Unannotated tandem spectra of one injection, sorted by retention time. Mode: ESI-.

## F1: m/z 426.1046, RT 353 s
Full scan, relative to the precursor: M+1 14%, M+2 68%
<pre>
96.959: 3
125.872: 100
126.880: 15
157.863: 28
170.871: 2
378.127: 5
381.106: 59
426.105: 4
</pre>

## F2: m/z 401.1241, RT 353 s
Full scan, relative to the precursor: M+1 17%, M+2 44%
<pre>
144.871: 2
161.894: 7
162.893: 100
216.180: 3
216.207: 5
255.233: 2
313.184: 3
401.124: 72
</pre>

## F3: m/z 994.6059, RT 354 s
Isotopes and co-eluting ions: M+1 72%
<pre>
78.958: 65
110.034: 26
293.179: 33
327.235: 74
347.261: 100
454.982: 28
496.851: 33
510.070: 30
702.252: 56
818.246: 32
829.505: 40
</pre>

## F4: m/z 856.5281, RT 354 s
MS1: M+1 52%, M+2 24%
<pre>
78.958: 16
125.000: 15
215.877: 100
251.190: 11
279.234: 10
347.260: 60
365.273: 16
437.097: 12
443.899: 11
611.929: 11
840.173: 12
</pre>

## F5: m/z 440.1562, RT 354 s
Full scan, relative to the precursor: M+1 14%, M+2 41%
<pre>
125.872: 26
126.880: 27
157.863: 6
158.846: 4
160.842: 4
181.898: 3
184.877: 5
184.922: 3
202.887: 15
216.231: 12
256.898: 3
378.129: 2
381.106: 100
440.157: 41
</pre>

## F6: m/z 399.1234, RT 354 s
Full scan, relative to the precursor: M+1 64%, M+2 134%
<pre>
159.893: 16
160.892: 100
161.893: 3
338.989: 2
399.123: 78
</pre>

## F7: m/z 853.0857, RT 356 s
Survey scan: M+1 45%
<pre>
60.931: 29
148.857: 12
213.015: 19
216.188: 12
229.760: 13
279.232: 72
468.295: 14
481.401: 11
485.076: 13
702.844: 13
810.929: 12
853.087: 100
</pre>

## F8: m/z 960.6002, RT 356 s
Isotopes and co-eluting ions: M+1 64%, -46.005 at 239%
<pre>
78.958: 44
180.059: 30
208.924: 28
327.234: 75
347.260: 100
365.271: 32
395.883: 31
930.290: 31
</pre>

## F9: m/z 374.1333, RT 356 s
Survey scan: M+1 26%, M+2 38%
<pre>
99.925: 65
115.920: 13
116.928: 15
118.899: 63
119.907: 12
134.894: 8
135.902: 32
141.936: 2
152.994: 2
215.853: 3
215.878: 21
338.156: 52
338.199: 4
374.133: 100
</pre>

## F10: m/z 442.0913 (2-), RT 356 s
<pre>
96.959: 4
125.872: 3
127.869: 8
128.877: 8
159.860: 2
160.842: 100
162.838: 2
204.884: 3
301.705: 2
383.104: 31
386.180: 2
407.125: 3
442.091: 31
</pre>

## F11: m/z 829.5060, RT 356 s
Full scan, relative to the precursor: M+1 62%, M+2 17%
<pre>
60.926: 17
62.031: 6
78.958: 63
96.969: 9
152.995: 59
181.832: 6
327.232: 12
347.259: 100
365.271: 28
434.272: 6
501.266: 35
701.669: 10
829.518: 7
</pre>

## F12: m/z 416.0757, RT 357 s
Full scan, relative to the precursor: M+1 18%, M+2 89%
<pre>
160.842: 100
381.107: 3
416.076: 33
</pre>

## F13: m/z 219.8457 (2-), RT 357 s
<pre>
125.872: 3
129.867: 4
160.842: 82
201.835: 3
219.846: 100
</pre>

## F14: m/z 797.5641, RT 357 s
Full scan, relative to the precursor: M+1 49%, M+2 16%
<pre>
64.995: 3
87.051: 3
96.959: 6
110.002: 3
216.264: 30
283.265: 100
513.291: 11
797.563: 44
</pre>

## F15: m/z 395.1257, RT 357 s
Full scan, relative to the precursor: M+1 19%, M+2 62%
<pre>
96.959: 3
139.892: 2
156.894: 100
156.955: 3
367.236: 2
395.126: 81
</pre>

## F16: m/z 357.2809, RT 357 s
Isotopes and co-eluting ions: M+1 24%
<pre>
59.013: 4
86.936: 3
99.925: 31
100.925: 20
101.923: 12
116.928: 12
117.928: 12
118.925: 18
255.233: 10
296.996: 5
313.291: 4
316.986: 7
336.995: 6
357.280: 100
</pre>

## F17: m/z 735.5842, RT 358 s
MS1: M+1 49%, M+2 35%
<pre>
60.929: 100
124.840: 26
225.870: 31
301.705: 63
365.070: 30
455.918: 28
482.266: 31
702.057: 46
</pre>

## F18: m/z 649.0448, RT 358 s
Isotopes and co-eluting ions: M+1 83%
<pre>
213.015: 4
215.844: 18
347.012: 3
367.022: 2
434.026: 2
435.024: 18
467.051: 2
580.046: 2
597.375: 2
629.040: 3
649.046: 100
</pre>

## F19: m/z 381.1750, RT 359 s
<pre>
84.938: 10
96.959: 34
99.925: 55
100.933: 18
115.920: 21
116.928: 100
125.873: 14
126.880: 38
154.054: 4
337.187: 4
340.988: 5
360.999: 4
369.175: 5
381.176: 72
</pre>

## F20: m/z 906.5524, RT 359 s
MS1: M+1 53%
<pre>
78.958: 16
140.012: 14
188.830: 10
213.011: 10
327.236: 27
347.259: 100
365.271: 17
701.905: 19
872.530: 13
</pre>

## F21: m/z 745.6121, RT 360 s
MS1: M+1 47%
<pre>
97.902: 17
208.220: 21
216.000: 77
216.027: 100
301.704: 33
489.497: 18
699.610: 29
720.271: 21
</pre>

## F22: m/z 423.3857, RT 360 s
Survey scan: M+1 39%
<pre>
123.877: 1
127.870: 1
128.877: 4
141.867: 2
141.890: 1
156.893: 1
158.893: 23
159.893: 16
166.833: 3
363.370: 1
379.110: 1
382.993: 1
402.989: 1
423.386: 100
</pre>

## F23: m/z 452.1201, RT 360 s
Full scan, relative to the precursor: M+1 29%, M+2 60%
<pre>
125.873: 100
126.880: 18
157.863: 28
372.153: 5
407.122: 57
452.118: 3
</pre>

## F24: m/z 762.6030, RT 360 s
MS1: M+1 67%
<pre>
60.091: 5
60.926: 15
61.987: 100
188.098: 6
294.845: 5
301.706: 9
405.928: 6
430.243: 6
528.814: 6
701.401: 11
</pre>

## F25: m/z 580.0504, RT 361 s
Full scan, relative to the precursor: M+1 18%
<pre>
129.961: 1
154.198: 1
215.984: 8
221.843: 2
255.322: 1
347.028: 1
367.036: 7
386.266: 1
403.195: 1
559.039: 2
560.041: 2
580.050: 100
</pre>

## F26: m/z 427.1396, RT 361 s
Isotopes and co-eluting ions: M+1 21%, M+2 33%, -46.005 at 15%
<pre>
80.964: 4
125.872: 4
144.871: 3
145.890: 4
156.894: 2
161.894: 7
162.893: 100
382.110: 2
395.125: 3
406.964: 2
427.140: 79
</pre>

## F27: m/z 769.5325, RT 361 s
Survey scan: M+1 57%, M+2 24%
<pre>
60.924: 4
60.927: 12
255.233: 100
263.034: 4
411.835: 4
513.289: 10
702.262: 6
769.529: 68
</pre>

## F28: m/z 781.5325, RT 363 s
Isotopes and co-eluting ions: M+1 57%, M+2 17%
<pre>
78.958: 5
216.862: 12
216.889: 19
267.234: 100
303.161: 4
347.261: 4
513.290: 8
781.528: 47
</pre>

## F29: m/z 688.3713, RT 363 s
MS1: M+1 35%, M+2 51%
<pre>
60.090: 4
125.873: 12
126.880: 31
287.838: 5
336.067: 3
407.122: 100
407.180: 7
451.474: 4
481.115: 3
688.371: 55
</pre>

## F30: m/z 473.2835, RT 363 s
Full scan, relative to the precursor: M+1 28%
<pre>
58.004: 1
67.999: 1
90.036: 1
140.170: 1
205.160: 5
215.990: 7
216.016: 2
357.076: 1
392.984: 1
457.254: 2
457.500: 1
473.283: 100
</pre>

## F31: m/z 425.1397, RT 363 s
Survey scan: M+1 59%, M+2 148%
<pre>
96.959: 16
141.868: 2
143.889: 4
159.893: 20
160.892: 100
205.160: 8
215.990: 10
405.010: 3
425.140: 92
</pre>

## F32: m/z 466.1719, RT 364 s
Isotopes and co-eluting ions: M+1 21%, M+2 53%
<pre>
96.959: 13
125.873: 20
126.880: 23
157.863: 5
184.877: 3
184.923: 3
202.887: 9
215.873: 7
215.899: 5
372.151: 2
407.122: 100
466.173: 41
</pre>

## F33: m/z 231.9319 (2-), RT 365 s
<pre>
99.925: 88
100.933: 34
115.920: 69
116.928: 48
127.870: 100
129.936: 26
142.944: 27
143.951: 39
144.923: 23
159.859: 28
175.942: 87
186.935: 44
187.942: 58
215.551: 29
</pre>

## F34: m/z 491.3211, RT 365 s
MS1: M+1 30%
<pre>
96.959: 100
216.200: 5
216.227: 4
220.854: 3
456.131: 2
491.321: 67
</pre>

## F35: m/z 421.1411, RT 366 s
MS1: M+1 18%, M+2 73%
<pre>
80.964: 10
126.880: 3
139.891: 4
156.894: 100
156.955: 2
164.836: 4
216.008: 5
216.035: 5
400.993: 2
421.141: 81
</pre>

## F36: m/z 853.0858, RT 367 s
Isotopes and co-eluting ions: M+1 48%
<pre>
78.958: 10
213.015: 18
225.160: 10
251.883: 9
279.234: 42
301.704: 20
332.915: 9
394.379: 9
853.092: 100
</pre>

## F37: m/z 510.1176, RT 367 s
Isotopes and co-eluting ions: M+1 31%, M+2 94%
<pre>
160.842: 100
510.117: 31
</pre>

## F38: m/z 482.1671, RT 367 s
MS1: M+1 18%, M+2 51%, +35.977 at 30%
<pre>
125.872: 44
126.880: 20
141.868: 10
152.995: 8
155.884: 7
157.863: 13
159.878: 3
168.892: 7
215.002: 2
409.138: 100
410.313: 3
482.167: 6
</pre>

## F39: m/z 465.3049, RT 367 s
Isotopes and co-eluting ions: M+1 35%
<pre>
78.958: 2
96.959: 87
125.872: 4
126.880: 4
184.876: 2
202.887: 3
364.989: 2
407.122: 15
465.303: 100
</pre>

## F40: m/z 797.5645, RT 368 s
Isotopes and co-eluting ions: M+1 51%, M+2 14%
<pre>
96.959: 8
218.971: 28
259.064: 6
283.265: 100
513.292: 10
596.864: 6
609.684: 6
656.947: 7
669.400: 8
797.565: 46
</pre>

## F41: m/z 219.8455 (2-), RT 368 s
<pre>
125.872: 2
129.867: 2
160.842: 54
184.877: 1
201.835: 2
202.887: 1
219.846: 100
</pre>

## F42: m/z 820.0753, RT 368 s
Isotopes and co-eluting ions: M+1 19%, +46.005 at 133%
<pre>
60.929: 52
76.983: 17
167.023: 16
402.103: 18
820.076: 100
</pre>

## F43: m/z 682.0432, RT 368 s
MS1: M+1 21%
<pre>
60.933: 11
92.995: 5
104.970: 4
143.011: 17
144.855: 4
213.014: 38
215.013: 27
215.039: 39
229.009: 6
245.903: 4
269.117: 4
453.033: 100
650.052: 8
682.043: 47
</pre>

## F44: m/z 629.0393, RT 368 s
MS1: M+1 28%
<pre>
60.930: 4
60.936: 2
72.075: 2
140.123: 2
155.065: 2
215.001: 6
215.027: 22
342.155: 2
416.025: 2
501.010: 2
609.029: 2
629.040: 100
</pre>

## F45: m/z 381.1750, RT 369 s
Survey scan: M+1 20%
<pre>
84.938: 9
96.959: 7
99.925: 54
100.933: 18
115.920: 23
116.928: 100
215.832: 8
215.858: 5
337.186: 4
340.981: 6
351.164: 3
360.998: 4
369.175: 5
381.176: 85
</pre>

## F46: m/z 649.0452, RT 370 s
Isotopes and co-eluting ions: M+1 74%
<pre>
60.927: 3
60.931: 3
213.014: 2
301.705: 3
347.012: 2
367.021: 2
387.028: 3
434.025: 2
435.024: 20
521.021: 2
580.052: 4
599.064: 2
629.040: 4
649.046: 100
</pre>

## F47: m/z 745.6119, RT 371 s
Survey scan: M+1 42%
<pre>
118.981: 25
218.091: 100
218.117: 56
220.010: 27
466.406: 27
</pre>

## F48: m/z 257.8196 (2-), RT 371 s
<pre>
219.845: 49
221.842: 100
257.819: 3
</pre>

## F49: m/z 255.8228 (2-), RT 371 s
<pre>
219.845: 100
</pre>

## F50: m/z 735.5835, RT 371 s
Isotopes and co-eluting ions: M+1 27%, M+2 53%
<pre>
60.925: 100
61.981: 48
124.096: 47
185.958: 44
303.157: 57
329.248: 59
</pre>

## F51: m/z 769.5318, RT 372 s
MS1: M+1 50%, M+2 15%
<pre>
96.959: 4
215.149: 18
215.175: 8
255.233: 100
513.289: 9
674.783: 2
769.532: 42
</pre>

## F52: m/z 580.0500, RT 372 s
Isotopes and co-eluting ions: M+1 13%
<pre>
60.931: 2
61.055: 1
127.059: 1
140.947: 1
213.015: 1
213.857: 1
301.706: 1
367.035: 8
471.033: 1
491.048: 1
559.037: 2
560.047: 2
580.050: 100
</pre>

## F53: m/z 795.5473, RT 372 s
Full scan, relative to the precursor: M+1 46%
<pre>
60.929: 8
96.959: 6
243.169: 3
281.249: 100
281.284: 5
283.265: 4
513.291: 14
625.879: 4
702.683: 3
795.545: 49
</pre>

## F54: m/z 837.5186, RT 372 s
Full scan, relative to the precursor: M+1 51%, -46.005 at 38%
<pre>
79.939: 8
96.959: 8
111.008: 8
218.912: 37
220.797: 8
236.183: 7
255.233: 100
301.697: 10
319.373: 9
441.518: 8
452.663: 9
513.288: 13
769.529: 59
773.770: 8
</pre>

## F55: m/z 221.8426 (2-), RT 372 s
<pre>
162.839: 21
176.837: 3
184.876: 1
186.873: 1
202.887: 1
203.832: 3
203.876: 1
204.884: 1
218.900: 1
219.845: 1
221.843: 100
</pre>

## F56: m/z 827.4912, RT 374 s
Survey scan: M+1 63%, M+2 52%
<pre>
60.929: 15
60.933: 10
169.795: 9
255.233: 100
702.102: 11
769.528: 52
827.490: 20
</pre>

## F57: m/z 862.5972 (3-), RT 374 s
<pre>
301.655: 96
569.299: 45
702.253: 100
1302.607: 53
</pre>

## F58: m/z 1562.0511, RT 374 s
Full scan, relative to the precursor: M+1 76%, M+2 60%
<pre>
114.265: 4
148.155: 4
168.423: 4
222.622: 4
234.840: 4
255.205: 6
255.233: 100
405.888: 4
407.215: 4
513.289: 12
702.445: 8
769.531: 85
874.041: 4
</pre>

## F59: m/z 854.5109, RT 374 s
<pre>
60.927: 47
227.903: 16
254.203: 19
255.233: 100
702.354: 29
762.506: 20
769.527: 37
</pre>

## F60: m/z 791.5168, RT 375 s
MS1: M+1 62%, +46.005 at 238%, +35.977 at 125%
<pre>
60.929: 24
60.932: 22
96.959: 22
327.280: 14
476.157: 13
513.291: 37
702.416: 18
791.514: 100
</pre>

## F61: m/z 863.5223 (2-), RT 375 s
<pre>
213.014: 38
435.021: 100
501.408: 29
650.053: 60
710.497: 37
710.626: 80
752.938: 38
</pre>

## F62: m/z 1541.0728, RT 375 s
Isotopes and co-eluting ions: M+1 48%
<pre>
255.234: 100
256.235: 17
301.709: 22
425.485: 9
439.176: 10
473.269: 9
513.293: 16
702.878: 17
769.525: 63
770.535: 47
788.728: 11
</pre>

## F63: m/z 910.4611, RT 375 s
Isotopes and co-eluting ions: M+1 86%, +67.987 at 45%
<pre>
80.919: 51
288.008: 56
301.705: 100
626.221: 72
728.714: 58
</pre>

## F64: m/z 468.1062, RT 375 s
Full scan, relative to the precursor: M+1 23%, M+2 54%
<pre>
96.959: 15
98.955: 20
98.963: 3
125.872: 3
160.842: 100
301.708: 2
409.120: 4
433.137: 3
468.106: 25
</pre>

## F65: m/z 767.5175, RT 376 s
<pre>
183.961: 8
218.988: 47
223.147: 9
255.234: 100
544.319: 9
545.784: 12
545.903: 8
651.304: 10
767.522: 50
</pre>

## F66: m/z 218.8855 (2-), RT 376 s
<pre>
61.987: 14
132.990: 12
158.893: 12
160.842: 100
170.987: 21
174.990: 47
175.037: 15
178.992: 33
184.876: 12
190.992: 28
198.982: 27
199.000: 40
201.834: 35
202.887: 15
</pre>

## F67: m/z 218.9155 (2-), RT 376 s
<pre>
60.937: 11
61.987: 11
160.841: 100
170.987: 16
172.883: 12
174.989: 32
175.037: 11
178.993: 28
184.876: 15
190.992: 10
198.982: 23
198.999: 38
201.835: 29
202.887: 11
</pre>

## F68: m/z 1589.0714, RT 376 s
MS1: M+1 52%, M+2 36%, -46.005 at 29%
<pre>
130.187: 9
255.233: 100
256.235: 21
281.249: 94
282.250: 24
293.538: 9
433.976: 9
513.289: 22
615.422: 10
710.753: 36
769.530: 46
770.533: 41
795.553: 51
796.548: 62
</pre>

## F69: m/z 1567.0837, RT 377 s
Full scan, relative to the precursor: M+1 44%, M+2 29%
<pre>
228.602: 13
240.861: 14
255.233: 100
256.234: 27
281.249: 82
282.249: 15
440.387: 13
513.290: 19
710.833: 43
769.531: 61
770.531: 70
795.557: 65
796.552: 56
1323.146: 18
</pre>

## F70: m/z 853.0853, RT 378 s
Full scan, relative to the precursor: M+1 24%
<pre>
179.801: 8
202.930: 8
213.014: 18
241.818: 9
255.233: 14
279.234: 79
280.236: 11
281.248: 38
347.259: 14
615.249: 10
746.199: 9
795.541: 21
836.822: 10
853.088: 100
</pre>

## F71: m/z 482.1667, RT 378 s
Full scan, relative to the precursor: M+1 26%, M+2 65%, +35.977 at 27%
<pre>
125.873: 46
126.880: 20
152.995: 3
155.883: 4
157.863: 12
168.891: 6
301.703: 3
409.138: 100
482.166: 3
</pre>

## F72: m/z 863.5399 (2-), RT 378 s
<pre>
170.931: 12
216.115: 24
216.140: 100
301.708: 15
307.805: 12
349.271: 14
365.869: 15
383.493: 13
407.027: 16
435.021: 36
</pre>

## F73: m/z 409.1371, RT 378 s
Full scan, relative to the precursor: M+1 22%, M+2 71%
<pre>
96.959: 2
125.873: 21
126.880: 56
157.862: 3
216.122: 9
283.264: 2
340.984: 1
368.983: 2
388.987: 1
409.138: 100
</pre>

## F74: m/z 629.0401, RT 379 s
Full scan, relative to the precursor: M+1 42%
<pre>
60.931: 5
214.967: 2
214.996: 10
215.032: 12
215.060: 3
450.364: 2
609.023: 2
629.039: 100
</pre>

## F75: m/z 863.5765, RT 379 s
<pre>
166.987: 47
213.014: 100
251.048: 41
845.749: 39
</pre>

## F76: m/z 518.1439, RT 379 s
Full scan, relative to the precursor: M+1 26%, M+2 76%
<pre>
60.930: 3
60.933: 4
125.872: 34
126.881: 15
155.884: 6
157.863: 9
160.841: 9
162.839: 3
168.891: 3
402.309: 2
407.145: 3
409.138: 100
463.318: 3
482.168: 11
</pre>

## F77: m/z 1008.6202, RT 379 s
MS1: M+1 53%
<pre>
168.043: 50
238.759: 46
283.245: 42
293.175: 41
327.233: 100
400.053: 33
535.723: 37
596.192: 32
621.862: 33
703.095: 74
742.943: 39
</pre>

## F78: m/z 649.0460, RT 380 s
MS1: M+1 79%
<pre>
60.935: 3
60.938: 3
81.074: 1
162.840: 2
213.015: 4
347.013: 3
367.022: 2
387.026: 2
435.023: 18
580.046: 2
629.040: 4
649.047: 100
</pre>

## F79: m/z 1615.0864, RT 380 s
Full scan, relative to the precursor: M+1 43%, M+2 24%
<pre>
281.249: 100
282.253: 24
301.656: 11
397.991: 5
513.292: 10
514.293: 9
701.858: 8
701.990: 7
795.550: 58
796.550: 50
1018.595: 6
1023.726: 5
1555.011: 5
1615.099: 6
</pre>

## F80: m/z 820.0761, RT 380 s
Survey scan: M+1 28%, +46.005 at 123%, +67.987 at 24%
<pre>
60.930: 47
179.986: 19
180.900: 16
423.942: 16
679.093: 17
701.999: 30
817.333: 20
820.081: 100
</pre>

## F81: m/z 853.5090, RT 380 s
<pre>
60.930: 27
213.014: 19
255.233: 13
279.234: 27
281.249: 100
301.710: 24
334.903: 11
347.257: 15
554.729: 11
653.187: 11
702.338: 19
769.530: 16
795.555: 50
853.508: 18
</pre>

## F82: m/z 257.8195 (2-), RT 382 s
<pre>
219.845: 47
221.842: 100
257.820: 2
</pre>

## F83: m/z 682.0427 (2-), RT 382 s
<pre>
53.770: 4
60.610: 7
66.953: 4
143.011: 20
205.605: 4
213.014: 37
218.138: 26
229.010: 9
249.692: 4
363.251: 5
453.034: 100
649.043: 6
650.052: 11
682.046: 54
</pre>

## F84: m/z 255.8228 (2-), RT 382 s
<pre>
219.845: 100
</pre>

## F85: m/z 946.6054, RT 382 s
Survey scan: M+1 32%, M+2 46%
<pre>
84.887: 33
173.981: 31
187.778: 33
279.234: 100
347.259: 65
721.668: 37
</pre>

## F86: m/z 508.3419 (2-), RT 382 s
<pre>
60.815: 4
78.958: 5
125.873: 22
126.880: 10
155.883: 4
157.863: 6
168.890: 4
196.038: 9
215.440: 31
215.465: 5
301.704: 5
311.296: 100
435.152: 44
508.344: 9
</pre>

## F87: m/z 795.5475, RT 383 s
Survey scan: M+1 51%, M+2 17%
<pre>
60.928: 6
95.951: 2
96.960: 5
229.796: 3
281.249: 100
299.727: 2
321.972: 2
461.392: 3
513.290: 9
701.212: 5
795.546: 45
</pre>

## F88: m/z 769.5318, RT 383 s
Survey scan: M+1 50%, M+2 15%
<pre>
96.959: 3
215.156: 47
255.233: 100
282.139: 3
513.290: 8
769.529: 42
</pre>

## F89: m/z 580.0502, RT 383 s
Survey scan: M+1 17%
<pre>
60.929: 1
60.932: 2
217.105: 1
301.705: 1
367.035: 10
491.050: 2
559.036: 2
560.044: 3
580.050: 100
</pre>

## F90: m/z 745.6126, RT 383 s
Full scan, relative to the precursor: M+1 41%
<pre>
85.015: 18
158.160: 20
218.911: 100
218.928: 23
286.768: 21
</pre>

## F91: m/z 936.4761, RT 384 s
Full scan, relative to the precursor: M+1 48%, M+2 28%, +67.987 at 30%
<pre>
281.253: 100
642.862: 84
702.321: 94
844.470: 94
</pre>

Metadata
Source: Danio rerio
Mass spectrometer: Thermo Q Exactive HF-X Orbitrap
Material: muscle
Method: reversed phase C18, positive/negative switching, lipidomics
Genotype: wild type
Time: 4 weeks
Run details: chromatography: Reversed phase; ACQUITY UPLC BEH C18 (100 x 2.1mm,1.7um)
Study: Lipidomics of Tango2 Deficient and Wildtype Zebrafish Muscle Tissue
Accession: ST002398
